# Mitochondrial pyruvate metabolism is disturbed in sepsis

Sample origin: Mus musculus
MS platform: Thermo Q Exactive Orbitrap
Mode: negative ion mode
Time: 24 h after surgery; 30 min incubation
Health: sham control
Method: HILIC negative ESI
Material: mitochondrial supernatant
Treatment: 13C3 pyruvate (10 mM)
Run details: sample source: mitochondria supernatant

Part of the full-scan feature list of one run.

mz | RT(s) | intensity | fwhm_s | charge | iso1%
415.316 | 1827 | 1.6e7 | 27 | 1 | 22
254.370 | 1832 | 5.8e7 | 4 | 1 | 15
115.921 | 1833 | 1.5e7 | 12 | - | -
253.364 | 1833 | 1.3e7 | 9 | - | -
254.370 | 1834 | 5.6e7 | 5 | - | -
212.075 | 1842 | 6.3e7 | 7 | - | -
427.389 | 1845 | 1.8e7 | 14 | - | -
87.045 | 1846 | 1.9e7 | 4 | - | -
87.045 | 1855 | 1.8e7 | 11 | - | -
212.075 | 1860 | 6.6e7 | 22 | - | -
87.045 | 1864 | 1.8e7 | 5 | - | -
427.389 | 1869 | 2.7e7 | 13 | 1 | 26
115.921 | 1873 | 1.3e7 | 10 | - | -
87.045 | 1874 | 1.7e7 | 2 | - | -
212.075 | 1875 | 7.5e7 | 8 | - | -
391.286 | 1880 | 1.3e7 | 58 | - | -
115.921 | 1888 | 1.6e7 | 19 | - | -
212.075 | 1892 | 6.8e7 | 25 | - | -
87.045 | 1892 | 1.7e7 | 3 | - | -
438.358 | 1897 | 3.3e7 | 16 | 1 | 29
255.232 | 1900 | 1.3e7 | 3 | - | -
256.235 | 1903 | 1.2e7 | 3 | 1 | 7
255.232 | 1905 | 1.6e8 | 3 | - | -
212.074 | 1906 | 7.2e7 | 11 | - | -
255.232 | 1907 | 2.2e8 | 11 | 1 | 18
115.921 | 1908 | 1.7e7 | 74 | - | -
212.075 | 1915 | 7.1e7 | 31 | - | -
87.045 | 1937 | 1.6e7 | 2 | - | -
87.045 | 1948 | 1.6e7 | 5 | - | -
457.400 | 1948 | 1.1e7 | 18 | 1 | 28
212.075 | 1949 | 7.1e7 | 4 | - | -
212.074 | 1954 | 7.2e7 | 3 | - | -
87.045 | 1954 | 1.6e7 | 10 | - | -
212.075 | 1958 | 7.4e7 | 5 | - | -
87.045 | 1962 | 1.6e7 | 5 | - | -
212.075 | 1967 | 7.3e7 | 9 | - | -
87.045 | 1967 | 1.6e7 | 6 | - | -
212.075 | 1969 | 7.0e7 | 3 | - | -
87.045 | 1971 | 1.5e7 | 3 | - | -
87.045 | 1973 | 1.6e7 | 7 | - | -
